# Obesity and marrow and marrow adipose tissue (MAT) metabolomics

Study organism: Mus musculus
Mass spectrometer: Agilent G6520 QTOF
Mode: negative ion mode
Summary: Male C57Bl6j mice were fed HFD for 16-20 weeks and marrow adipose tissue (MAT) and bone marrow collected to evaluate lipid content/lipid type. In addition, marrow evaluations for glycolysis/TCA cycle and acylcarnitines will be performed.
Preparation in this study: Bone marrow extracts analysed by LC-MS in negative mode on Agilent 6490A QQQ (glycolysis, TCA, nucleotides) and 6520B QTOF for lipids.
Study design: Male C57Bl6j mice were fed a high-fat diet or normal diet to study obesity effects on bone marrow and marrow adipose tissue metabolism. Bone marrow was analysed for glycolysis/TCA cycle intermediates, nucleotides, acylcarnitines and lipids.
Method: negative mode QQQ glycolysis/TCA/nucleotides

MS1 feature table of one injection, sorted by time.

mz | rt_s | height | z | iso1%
664.339 | 1166 | 9.7e2 | - | -
447.262 | 1167 | 1.0e3 | - | -
636.363 | 1167 | 8.7e2 | - | -
474.257 | 1168 | 1.3e3 | - | -
460.235 | 1168 | 1.0e3 | - | -
475.279 | 1168 | 1.0e3 | - | -
519.289 | 1168 | 9.9e2 | - | -
415.180 | 1168 | 8.6e2 | - | -
544.295 | 1168 | 7.9e2 | - | -
698.351 | 1168 | 7.3e2 | - | -
291.098 | 1169 | 7.8e2 | - | -
431.187 | 1170 | 1.1e3 | - | -
581.356 | 1170 | 9.3e2 | - | -
403.192 | 1170 | 8.1e2 | - | -
440.879 | 1171 | 9.5e2 | - | -
317.098 | 1172 | 1.5e3 | - | -
304.066 | 1172 | 1.4e3 | - | -
270.922 | 1172 | 9.0e2 | - | -
558.326 | 1172 | 8.0e2 | - | -
419.220 | 1173 | 1.4e3 | - | -
389.129 | 1173 | 1.3e3 | - | -
260.920 | 1173 | 1.1e3 | - | -
681.356 | 1173 | 1.0e3 | - | -
346.098 | 1173 | 9.9e2 | - | -
331.923 | 1173 | 9.2e2 | - | -
729.362 | 1173 | 9.0e2 | 1 | 52
516.289 | 1174 | 1.3e3 | - | -
477.274 | 1174 | 1.2e3 | - | -
420.230 | 1174 | 8.5e2 | - | -
233.062 | 1175 | 1.3e3 | - | -
331.105 | 1176 | 1.6e3 | - | -
637.344 | 1176 | 1.5e3 | 1 | 60
491.277 | 1176 | 1.2e3 | - | -
304.070 | 1176 | 9.1e2 | - | -
565.268 | 1176 | 8.6e2 | - | -
459.310 | 1176 | 8.3e2 | - | -
289.095 | 1176 | 8.2e2 | - | -
506.292 | 1176 | 8.0e2 | - | -
417.188 | 1176 | 7.7e2 | - | -
637.351 | 1177 | 1.3e3 | - | -
367.891 | 1177 | 8.4e2 | - | -
284.272 | 1178 | 9.7e2 | - | -
214.917 | 1178 | 9.1e2 | - | -
491.270 | 1179 | 1.2e3 | - | -
294.892 | 1180 | 1.2e3 | - | -
617.353 | 1180 | 8.1e2 | - | -
682.348 | 1180 | 7.9e2 | 1 | 58
458.227 | 1181 | 1.1e3 | - | -
506.298 | 1181 | 8.6e2 | - | -
447.269 | 1182 | 1.1e3 | - | -
636.358 | 1183 | 9.6e2 | - | -
519.279 | 1183 | 9.4e2 | - | -
189.042 | 1183 | 7.9e2 | - | -
390.257 | 1184 | 1.1e3 | - | -
358.163 | 1184 | 9.1e2 | - | -
664.337 | 1184 | 9.0e2 | - | -
419.221 | 1185 | 1.2e3 | - | -
579.329 | 1185 | 1.0e3 | - | -
435.290 | 1185 | 1.0e3 | - | -
289.101 | 1185 | 9.4e2 | - | -
544.304 | 1186 | 9.8e2 | - | -
445.239 | 1188 | 1.2e3 | - | -
460.234 | 1190 | 1.0e3 | - | -
356.997 | 1190 | 7.8e2 | - | -
375.186 | 1191 | 8.2e2 | - | -
395.869 | 1191 | 8.0e2 | - | -
450.313 | 1191 | 7.9e2 | - | -
415.183 | 1191 | 7.6e2 | - | -
531.303 | 1192 | 1.3e3 | - | -
284.271 | 1192 | 1.1e3 | - | -
168.991 | 1193 | 1.2e3 | - | -
435.283 | 1193 | 1.0e3 | - | -
259.818 | 1193 | 8.6e2 | - | -
389.129 | 1195 | 1.3e3 | - | -
579.335 | 1195 | 1.0e3 | - | -
287.069 | 1195 | 7.6e2 | - | -
289.097 | 1196 | 8.5e2 | - | -
250.984 | 1197 | 1.6e3 | - | -
500.275 | 1197 | 9.2e2 | - | -
408.283 | 1197 | 9.1e2 | - | -
398.866 | 1197 | 8.8e2 | - | -
235.924 | 1197 | 8.0e2 | - | -
261.062 | 1198 | 1.1e3 | - | -
328.961 | 1198 | 7.4e2 | - | -
681.349 | 1198 | 7.4e2 | - | -
418.230 | 1199 | 1.4e3 | - | -
177.039 | 1199 | 8.3e2 | - | -
506.292 | 1200 | 9.8e2 | - | -
275.104 | 1201 | 8.7e2 | - | -
664.335 | 1201 | 7.9e2 | - | -
194.913 | 1202 | 1.2e3 | - | -
367.068 | 1202 | 8.4e2 | - | -
119.017 | 1203 | 1.2e3 | - | -
390.260 | 1203 | 1.1e3 | - | -
237.009 | 1205 | 1.5e3 | - | -
155.036 | 1205 | 1.4e3 | - | -
253.019 | 1205 | 1.2e3 | - | -
235.927 | 1205 | 8.4e2 | - | -
346.099 | 1205 | 8.2e2 | - | -
389.124 | 1206 | 1.3e3 | - | -
256.239 | 1207 | 1.2e3 | - | -
212.932 | 1209 | 1.5e3 | - | -
348.880 | 1209 | 1.1e3 | - | -
421.222 | 1209 | 9.9e2 | - | -
284.273 | 1209 | 9.0e2 | - | -
280.988 | 1209 | 7.8e2 | - | -
445.239 | 1210 | 1.5e3 | - | -
130.995 | 1210 | 1.5e3 | - | -
546.317 | 1210 | 1.2e3 | - | -
356.998 | 1210 | 1.2e3 | - | -
230.990 | 1210 | 1.1e3 | - | -
195.036 | 1210 | 9.7e2 | - | -
367.075 | 1210 | 8.4e2 | - | -
565.273 | 1210 | 8.3e2 | - | -
380.978 | 1210 | 8.0e2 | - | -
325.178 | 1210 | 7.5e2 | - | -
288.071 | 1211 | 1.6e3 | - | -
261.060 | 1211 | 1.5e3 | - | -
248.047 | 1211 | 1.5e3 | - | -
276.052 | 1211 | 1.4e3 | - | -
477.268 | 1211 | 1.4e3 | - | -
458.224 | 1211 | 1.4e3 | - | -
500.269 | 1211 | 1.3e3 | - | -
460.239 | 1211 | 1.2e3 | - | -
543.298 | 1211 | 1.2e3 | - | -
346.094 | 1211 | 1.1e3 | - | -
380.910 | 1211 | 1.0e3 | - | -
544.308 | 1211 | 1.0e3 | - | -
621.320 | 1211 | 9.7e2 | - | -
528.298 | 1211 | 8.8e2 | - | -
556.339 | 1211 | 8.2e2 | - | -
291.098 | 1211 | 8.2e2 | - | -
375.182 | 1211 | 8.2e2 | - | -
297.034 | 1211 | 7.4e2 | - | -
499.283 | 1212 | 1.6e3 | - | -
401.203 | 1212 | 1.0e3 | - | -
390.132 | 1212 | 1.0e3 | - | -
415.182 | 1212 | 9.2e2 | - | -
683.340 | 1212 | 7.4e2 | - | -
474.253 | 1213 | 1.5e3 | - | -
514.297 | 1213 | 1.5e3 | - | -
663.350 | 1213 | 1.4e3 | - | -
661.376 | 1213 | 1.2e3 | - | -
431.188 | 1213 | 9.5e2 | - | -
548.243 | 1213 | 7.9e2 | - | -
491.272 | 1214 | 1.5e3 | - | -
164.838 | 1214 | 1.5e3 | - | -
276.935 | 1214 | 1.5e3 | - | -
764.055 | 1214 | 1.5e3 | - | -
260.922 | 1214 | 1.5e3 | - | -
317.100 | 1214 | 1.3e3 | - | -
358.162 | 1214 | 1.2e3 | - | -
541.288 | 1214 | 1.1e3 | - | -
326.031 | 1214 | 1.1e3 | - | -
180.992 | 1214 | 1.1e3 | - | -
137.031 | 1214 | 9.8e2 | - | -
372.138 | 1214 | 9.6e2 | - | -
665.341 | 1214 | 9.4e2 | - | -
518.286 | 1214 | 9.2e2 | - | -
318.072 | 1214 | 7.5e2 | - | -
753.385 | 1214 | 7.4e2 | - | -
531.307 | 1215 | 1.4e3 | - | -
545.297 | 1215 | 1.2e3 | - | -
377.090 | 1215 | 1.0e3 | - | -
519.280 | 1215 | 9.8e2 | - | -
672.334 | 1215 | 8.8e2 | - | -
330.087 | 1215 | 7.9e2 | - | -
128.036 | 1215 | 7.6e2 | - | -
673.346 | 1216 | 1.3e3 | 1 | 37
464.269 | 1216 | 1.1e3 | - | -
458.230 | 1216 | 1.0e3 | - | -
238.984 | 1216 | 9.1e2 | - | -
637.344 | 1217 | 1.5e3 | - | -
134.038 | 1217 | 1.3e3 | - | -
420.228 | 1217 | 1.0e3 | - | -
425.099 | 1217 | 9.4e2 | - | -
417.176 | 1217 | 9.2e2 | - | -
558.324 | 1217 | 8.6e2 | - | -
403.190 | 1217 | 8.3e2 | - | -
188.984 | 1217 | 7.8e2 | - | -
699.357 | 1218 | 1.2e3 | 1 | 38
431.117 | 1218 | 1.1e3 | - | -
389.125 | 1219 | 1.3e3 | - | -
248.048 | 1219 | 1.2e3 | - | -
506.299 | 1219 | 1.1e3 | - | -
579.333 | 1219 | 1.1e3 | - | -
319.093 | 1219 | 8.0e2 | - | -
179.032 | 1220 | 1.6e3 | - | -
129.022 | 1220 | 1.2e3 | - | -
416.115 | 1220 | 1.1e3 | - | -
371.978 | 1220 | 1.0e3 | - | -
506.303 | 1220 | 1.0e3 | - | -
284.270 | 1220 | 9.5e2 | - | -
511.287 | 1220 | 8.4e2 | - | -
360.144 | 1220 | 8.4e2 | - | -
199.046 | 1221 | 1.2e3 | - | -
117.020 | 1222 | 8.8e2 | - | -
546.324 | 1222 | 7.6e2 | - | -
459.310 | 1224 | 7.9e2 | - | -
299.821 | 1225 | 7.9e2 | - | -
